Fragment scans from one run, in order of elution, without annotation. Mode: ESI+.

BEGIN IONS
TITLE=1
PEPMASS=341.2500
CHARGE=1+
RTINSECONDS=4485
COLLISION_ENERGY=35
135.1211 3
323.2670 100
END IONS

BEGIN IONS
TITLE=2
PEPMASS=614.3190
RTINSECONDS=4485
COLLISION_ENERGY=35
287.1050 27
296.9907 16
325.7830 13
336.1573 45
363.3132 10
404.1359 13
415.1031 14
466.2271 12
476.7128 16
487.9045 17
492.2453 9
509.4977 12
520.0526 11
525.5055 29
550.4085 10
554.7830 16
555.5212 16
558.0301 10
560.3387 12
561.3023 10
568.0871 11
578.2792 21
587.8174 14
595.3460 51
596.0609 100
596.8311 84
597.5939 33
610.3509 24
END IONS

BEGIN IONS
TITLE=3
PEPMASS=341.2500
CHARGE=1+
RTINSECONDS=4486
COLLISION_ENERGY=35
121.0649 6
135.0269 7
146.9297 4
161.0184 4
314.3747 27
323.3035 93
324.3140 100
END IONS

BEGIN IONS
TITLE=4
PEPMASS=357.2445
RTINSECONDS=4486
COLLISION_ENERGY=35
245.2902 6
263.2977 4
269.0617 4
315.7961 4
321.2399 7
339.3861 100
END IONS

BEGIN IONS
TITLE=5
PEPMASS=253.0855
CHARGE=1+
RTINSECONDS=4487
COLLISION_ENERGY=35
129.1010 15
150.9903 100
152.0380 6
167.0980 5
185.1157 6
197.2444 6
211.0956 6
225.1334 10
235.1003 3
238.1625 18
239.1522 5
END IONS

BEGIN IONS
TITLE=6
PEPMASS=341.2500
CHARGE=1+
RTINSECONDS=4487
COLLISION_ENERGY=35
135.0498 4
247.2382 6
305.3416 3
323.2593 100
END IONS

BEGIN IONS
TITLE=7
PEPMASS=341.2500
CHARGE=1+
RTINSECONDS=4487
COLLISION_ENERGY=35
324.3464 14
325.3127 100
END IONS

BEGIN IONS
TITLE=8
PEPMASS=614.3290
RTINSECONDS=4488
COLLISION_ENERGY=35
347.2321 6
353.0219 12
355.3939 11
361.1593 5
389.2507 6
393.3044 11
399.4565 6
434.2732 10
458.9398 8
467.3473 13
477.4432 8
499.2524 8
503.9449 10
510.4401 6
525.4961 5
551.0573 10
553.9788 10
559.5563 5
567.8856 28
569.0201 8
570.4451 18
578.7272 19
591.9250 9
593.5491 5
595.6813 100
596.5870 58
597.4832 16
600.5405 13
END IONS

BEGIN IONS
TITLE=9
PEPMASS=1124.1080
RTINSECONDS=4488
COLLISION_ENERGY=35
443.1709 15
591.0563 9
621.9509 43
695.6995 9
779.2524 68
878.8604 39
933.6694 100
987.5674 14
991.1128 76
992.0984 45
1028.6677 25
1050.3341 46
1063.9321 7
1070.7554 17
1081.3564 13
1088.0917 34
1100.2632 53
END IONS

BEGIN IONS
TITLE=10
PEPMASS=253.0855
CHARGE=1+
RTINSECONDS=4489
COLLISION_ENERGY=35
102.8721 5
128.9010 11
151.0471 100
152.0547 9
179.0324 5
184.8392 4
225.2030 10
235.0639 6
238.0425 17
239.1272 5
END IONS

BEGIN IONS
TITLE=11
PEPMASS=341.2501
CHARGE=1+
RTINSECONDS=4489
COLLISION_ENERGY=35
307.2904 4
324.3447 15
325.2797 100
END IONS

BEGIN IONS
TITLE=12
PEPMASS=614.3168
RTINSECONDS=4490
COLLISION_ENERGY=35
211.1862 12
227.2216 9
250.0524 14
296.1094 8
346.8868 10
381.2528 7
428.2634 8
436.9077 9
440.3188 7
441.4736 7
501.4340 7
503.2371 9
509.1546 12
520.6639 10
521.3506 11
525.3468 6
534.4974 12
541.3711 6
554.0770 8
567.7026 21
568.4991 44
578.1221 12
594.2225 16
595.4871 100
596.3434 61
597.3014 39
603.5478 13
605.1024 11
END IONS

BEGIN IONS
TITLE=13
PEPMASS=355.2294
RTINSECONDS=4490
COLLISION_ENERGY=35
261.3192 4
267.0350 6
313.6986 24
319.2722 3
326.3849 46
327.3773 15
331.3029 5
337.3233 100
END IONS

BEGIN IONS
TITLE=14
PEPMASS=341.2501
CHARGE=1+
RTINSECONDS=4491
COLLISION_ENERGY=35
307.2735 4
325.3199 100
END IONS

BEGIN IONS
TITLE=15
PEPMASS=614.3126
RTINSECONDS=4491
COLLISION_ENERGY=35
265.7217 7
272.9885 9
354.6785 5
361.2869 10
374.0463 6
378.6600 7
410.2308 5
441.2438 14
462.0607 5
464.4583 5
465.4039 6
510.2424 5
516.2406 15
521.3763 5
525.3394 5
550.5126 6
553.5374 6
555.2443 6
556.5712 5
568.3914 11
572.3755 6
577.4898 18
584.0829 8
584.9963 8
596.1218 100
597.4655 21
604.8583 8
606.6552 7
END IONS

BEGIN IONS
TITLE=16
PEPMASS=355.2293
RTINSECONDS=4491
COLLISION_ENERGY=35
243.1758 4
261.2038 3
266.9918 4
284.8891 3
313.2886 13
314.0445 16
319.3701 3
326.3784 52
336.4082 16
337.2799 100
END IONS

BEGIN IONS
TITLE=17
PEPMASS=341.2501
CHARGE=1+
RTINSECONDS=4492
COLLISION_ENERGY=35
120.9589 3
135.0425 5
146.9954 4
149.0237 4
161.0752 3
247.2786 7
305.3422 3
306.2476 3
323.2524 98
324.2922 100
END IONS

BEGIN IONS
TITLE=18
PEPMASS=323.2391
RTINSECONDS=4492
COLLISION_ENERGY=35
95.0571 9
105.1112 15
121.0576 17
135.1082 23
142.9279 10
149.1551 9
153.0517 8
163.1230 12
167.0029 12
169.0462 18
170.9518 11
173.1511 11
181.0894 13
183.0439 15
193.1431 11
197.1704 17
213.2497 12
225.2210 9
245.2805 37
265.2102 10
267.2859 12
277.1909 12
279.2466 14
281.1639 9
287.2119 14
305.2462 100
308.3384 9
314.2844 11
END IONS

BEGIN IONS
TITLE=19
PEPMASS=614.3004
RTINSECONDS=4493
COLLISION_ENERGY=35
261.2305 9
287.9149 9
302.0347 7
314.7328 11
325.1311 10
365.1993 10
367.1685 7
375.2044 9
393.7669 10
405.2013 9
419.3464 18
423.3278 10
439.0739 11
465.3394 8
533.5859 15
541.2969 11
553.3356 8
567.2829 25
568.4965 19
569.4750 10
575.9091 11
577.4528 15
578.8444 7
586.1024 9
595.6765 65
596.4968 100
597.4383 21
599.5108 9
END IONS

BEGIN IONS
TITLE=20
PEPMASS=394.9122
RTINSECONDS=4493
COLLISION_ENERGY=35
269.2514 4
305.3010 3
319.2797 4
323.2228 4
341.3818 4
349.3585 4
353.0637 6
358.2957 3
359.2802 3
374.9041 3
376.7125 35
377.4053 100
END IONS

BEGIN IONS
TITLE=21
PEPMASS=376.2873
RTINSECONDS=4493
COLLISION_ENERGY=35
133.0547 14
148.8965 11
171.1485 11
221.9714 10
227.1028 8
233.2768 10
238.8840 12
249.2073 8
251.2009 8
254.8459 9
272.3173 18
276.1270 8
302.3013 10
304.3183 13
312.0737 9
313.2498 86
327.3384 11
330.3495 19
332.1931 17
333.8388 11
335.0540 83
340.3831 24
341.1695 62
344.0805 8
356.0016 19
357.2804 52
358.2429 100
359.2934 52
END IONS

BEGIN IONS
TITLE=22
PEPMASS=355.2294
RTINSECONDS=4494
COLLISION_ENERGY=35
267.0528 5
313.2310 6
313.9285 16
319.2267 3
326.3931 53
327.3922 17
337.2769 100
END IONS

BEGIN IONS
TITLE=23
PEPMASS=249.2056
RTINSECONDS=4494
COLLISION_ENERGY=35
95.0882 5
101.0581 4
114.9983 36
117.0466 12
122.9509 8
133.0722 5
149.0241 5
161.0303 3
172.9777 100
174.9585 11
188.8844 4
191.1761 7
193.1037 4
203.1055 6
205.1113 4
207.1818 10
208.0492 14
221.1327 9
231.2094 35
240.0830 4
END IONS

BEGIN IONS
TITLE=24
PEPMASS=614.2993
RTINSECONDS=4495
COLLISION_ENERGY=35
194.0011 7
242.1390 7
357.2394 7
367.3643 7
377.2999 12
454.2145 7
475.9194 10
484.1348 11
486.8082 13
499.6526 11
511.5267 9
515.7047 7
521.5447 9
524.8177 15
525.4589 7
526.3859 8
553.6170 39
555.4084 13
567.8848 10
568.9186 14
569.9892 20
581.6417 33
582.6810 15
583.5255 9
595.6395 100
596.5225 98
597.5181 16
598.5274 14
END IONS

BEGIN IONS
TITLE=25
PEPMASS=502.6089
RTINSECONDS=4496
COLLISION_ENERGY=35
151.0470 5
176.9435 8
183.1397 7
194.1917 7
249.0957 8
249.9792 5
250.7811 6
291.1634 5
317.3152 14
319.3761 5
351.1367 6
407.6541 6
441.1247 9
444.0188 32
446.1730 6
449.2237 9
452.7811 16
456.2029 26
457.2797 10
458.9460 6
459.7216 6
460.7129 8
466.4144 9
467.7187 5
481.7659 6
484.3391 100
485.3033 80
493.2912 14
END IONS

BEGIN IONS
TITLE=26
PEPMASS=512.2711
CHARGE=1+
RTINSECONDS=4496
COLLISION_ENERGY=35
217.2130 19
281.0729 13
293.0327 23
317.2824 12
320.3192 17
340.1844 21
354.3667 16
376.2939 18
380.3690 13
391.2979 14
393.9118 22
403.3074 18
422.2114 26
431.2062 23
461.5095 21
465.6723 30
466.2983 22
467.4487 21
475.7103 22
477.3899 19
479.5836 17
482.1035 31
483.3737 20
487.0475 13
492.8585 20
494.1227 100
495.2921 21
504.3366 40
END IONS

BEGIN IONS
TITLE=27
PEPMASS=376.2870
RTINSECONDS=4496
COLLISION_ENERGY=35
135.1281 5
159.0896 6
173.0674 8
237.2570 8
271.0426 12
282.7822 10
286.9784 6
288.6873 11
292.1929 9
320.3813 6
322.1272 5
326.7180 7
329.3865 17
330.0562 9
331.3027 11
333.0304 5
334.9332 15
338.1018 6
340.2224 14
341.3529 60
346.6834 7
352.9618 7
357.3156 31
358.1691 100
359.1403 40
364.7615 14
367.3183 46
370.3858 16
END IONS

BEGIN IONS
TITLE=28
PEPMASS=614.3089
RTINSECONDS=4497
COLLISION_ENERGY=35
313.1555 11
314.0267 19
328.7119 19
349.2852 14
358.3016 11
369.3851 10
382.2626 13
384.3216 12
397.2974 22
403.2864 10
443.3774 26
483.0987 10
487.7185 13
502.0366 24
539.5242 16
554.6345 19
561.0941 12
564.3698 10
565.6058 11
568.6437 20
573.2042 23
577.3344 10
594.2399 18
595.2432 22
596.3231 100
597.2315 54
598.3918 11
605.3605 13
END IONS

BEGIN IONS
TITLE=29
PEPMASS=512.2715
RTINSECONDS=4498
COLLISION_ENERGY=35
198.0712 14
248.9612 13
287.1054 10
294.7415 8
307.0749 11
322.2932 11
327.2943 8
339.1617 12
356.3063 12
377.7559 14
382.3168 10
397.9360 10
403.4827 15
409.2071 25
413.3351 11
420.2240 8
452.3174 11
454.2023 28
467.4832 15
468.3703 10
470.7074 24
472.9986 10
476.0749 18
485.7689 13
493.4432 75
494.4149 100
497.5447 17
503.3234 21
END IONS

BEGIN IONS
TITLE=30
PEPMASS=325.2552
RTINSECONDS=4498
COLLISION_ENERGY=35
95.0792 4
109.1170 3
149.0816 3
157.1062 4
169.1347 4
183.0832 4
197.1766 3
211.2262 3
213.1783 3
225.1047 4
247.3103 14
268.2007 37
269.1815 100
289.2661 3
307.2180 48
END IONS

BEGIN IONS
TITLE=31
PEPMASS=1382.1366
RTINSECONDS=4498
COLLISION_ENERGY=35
549.9830 45
739.6597 17
856.3168 48
1313.0466 100
1359.4927 38
1363.9377 71
END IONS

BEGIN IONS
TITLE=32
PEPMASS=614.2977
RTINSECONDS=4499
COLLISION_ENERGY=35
219.1861 15
307.3453 27
313.2215 27
347.4183 16
374.2137 12
378.4173 19
400.2590 16
405.3172 14
410.1886 16
414.2310 13
442.4894 14
445.3220 12
508.2889 19
509.4628 24
515.7938 12
522.6298 14
539.5929 13
543.6784 15
553.2076 15
554.8849 15
564.2734 13
567.6762 45
577.6431 26
578.5380 26
595.6251 76
596.3953 100
597.2025 66
604.9709 19
END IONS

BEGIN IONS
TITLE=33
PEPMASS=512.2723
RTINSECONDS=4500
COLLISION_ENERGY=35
267.2580 13
274.2230 8
311.0931 13
324.6967 19
343.2974 14
347.4210 7
352.2249 14
389.3326 18
390.2662 7
391.1385 23
400.3410 8
402.0149 14
412.2894 13
431.7718 8
433.7381 18
435.4581 10
449.2761 9
465.4265 15
466.2142 47
467.4123 10
468.2086 39
469.2064 7
470.7241 8
476.5417 20
489.8257 11
493.4403 48
494.5816 100
503.1650 19
END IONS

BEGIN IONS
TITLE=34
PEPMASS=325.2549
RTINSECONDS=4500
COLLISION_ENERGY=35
95.0555 5
109.0313 6
169.1003 4
183.0440 4
185.1675 3
211.2215 3
213.1964 3
225.2338 3
268.1682 32
269.2237 100
279.3046 4
283.2526 4
307.3116 48
END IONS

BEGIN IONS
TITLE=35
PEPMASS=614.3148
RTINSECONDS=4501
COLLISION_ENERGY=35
237.2077 10
273.0154 18
281.6898 11
313.1801 9
358.0218 7
361.2170 9
393.2958 10
411.3094 12
415.4421 9
423.3831 9
437.1333 10
457.4624 13
518.5436 8
525.5340 18
531.8484 8
538.3251 13
553.3351 10
567.8708 32
569.5925 7
573.2612 19
578.5540 10
579.2240 12
581.8608 11
585.8716 16
595.3071 63
596.3756 100
597.3251 23
605.3143 24
END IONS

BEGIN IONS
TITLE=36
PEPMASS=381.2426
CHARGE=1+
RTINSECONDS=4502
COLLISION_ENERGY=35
363.2458 100
END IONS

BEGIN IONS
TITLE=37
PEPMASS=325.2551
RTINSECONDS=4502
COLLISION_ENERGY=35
95.1148 5
109.1096 5
123.0387 4
149.1175 4
157.0582 5
171.0529 5
183.1701 5
185.1355 3
211.0414 5
225.1152 5
247.2793 19
268.2637 38
269.2336 100
307.2424 59
END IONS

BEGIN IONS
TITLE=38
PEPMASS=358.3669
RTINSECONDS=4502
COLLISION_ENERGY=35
340.3632 100
END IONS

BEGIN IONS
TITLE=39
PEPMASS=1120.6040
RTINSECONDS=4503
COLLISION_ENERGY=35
809.9872 85
864.1862 56
1074.9336 64
1078.8964 58
1095.4929 56
1102.3899 100
END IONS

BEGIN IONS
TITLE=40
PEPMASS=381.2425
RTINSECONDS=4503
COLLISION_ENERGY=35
363.2492 100
371.4526 4
END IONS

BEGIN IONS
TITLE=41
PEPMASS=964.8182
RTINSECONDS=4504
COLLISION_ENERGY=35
315.1696 70
464.2973 54
530.9901 17
668.3133 32
698.2497 19
700.7781 19
718.9748 20
725.8678 14
727.3402 14
766.0635 61
823.8109 27
850.2037 100
874.2830 25
904.5557 21
918.5135 33
939.6167 32
942.9314 72
946.5803 97
947.7192 50
END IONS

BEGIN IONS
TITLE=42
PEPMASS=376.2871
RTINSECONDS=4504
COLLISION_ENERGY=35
115.1512 8
126.9193 6
131.8814 6
139.1096 12
151.0813 10
166.0533 6
176.9636 13
181.7991 7
204.1998 6
272.0335 9
282.0192 8
283.3477 5
321.7313 14
329.8892 23
334.9219 53
340.0359 6
341.2483 40
344.4124 20
348.3996 12
349.2119 7
353.1442 7
355.2007 35
358.3185 82
359.2229 100
363.1860 7
365.3522 16
367.3671 13
374.0424 10
END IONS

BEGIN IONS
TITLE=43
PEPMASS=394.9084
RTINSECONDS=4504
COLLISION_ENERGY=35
323.3894 4
337.2725 3
341.3249 3
348.3167 5
349.2607 4
366.3319 4
376.3956 25
377.3201 100
END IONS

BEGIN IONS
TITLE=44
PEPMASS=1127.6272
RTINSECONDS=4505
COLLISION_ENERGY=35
641.8787 32
758.1155 42
845.6954 42
925.0450 39
978.0176 55
1086.0927 32
1091.6595 20
1095.7263 34
1108.5535 100
1109.2188 80
1109.8367 15
END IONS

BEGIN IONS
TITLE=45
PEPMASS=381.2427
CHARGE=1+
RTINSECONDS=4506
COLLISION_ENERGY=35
335.1914 4
362.7320 21
363.4288 100
END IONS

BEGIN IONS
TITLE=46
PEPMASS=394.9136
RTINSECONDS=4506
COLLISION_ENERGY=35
301.3715 5
319.2159 3
376.3773 22
377.3321 100
END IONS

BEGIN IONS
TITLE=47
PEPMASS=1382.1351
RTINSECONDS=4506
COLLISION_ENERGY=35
666.8414 43
925.7977 28
972.7786 43
1073.1339 77
1098.7588 74
1175.0940 75
1273.0747 73
1308.0671 89
1315.6873 100
1320.2582 44
1364.2562 21
END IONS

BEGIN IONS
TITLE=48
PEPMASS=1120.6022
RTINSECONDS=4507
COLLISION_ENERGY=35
353.1567 34
531.9311 19
851.6388 19
960.4460 13
992.2694 24
1040.0137 100
1059.2041 30
1090.7678 45
1095.2637 28
1112.1003 60
END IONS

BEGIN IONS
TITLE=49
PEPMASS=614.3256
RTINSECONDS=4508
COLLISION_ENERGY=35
231.9547 20
270.0553 13
308.3744 15
331.0732 12
342.3659 16
344.3218 13
415.0353 18
425.4260 12
427.3332 14
441.5158 15
459.1710 15
466.3954 10
526.8544 21
541.4061 11
549.2358 20
560.1996 16
565.1215 10
567.5361 34
568.5366 24
571.6284 15
573.5974 21
578.3657 20
579.6882 19
591.2937 17
595.9928 100
596.6536 66
597.5295 35
598.6875 19
END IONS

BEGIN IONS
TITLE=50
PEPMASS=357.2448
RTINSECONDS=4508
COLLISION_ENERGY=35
245.2364 5
263.3036 8
316.0698 4
321.3407 6
339.3637 100
340.3715 6
END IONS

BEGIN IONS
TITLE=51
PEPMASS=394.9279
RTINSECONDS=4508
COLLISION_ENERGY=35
310.3488 4
335.2984 4
348.2027 7
376.3607 19
377.3166 100
END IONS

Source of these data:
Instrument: LTQ-FT (Thermo Fisher Scientific)
Run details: blank injection
Project: LC-MS analysis of parsley
Accession: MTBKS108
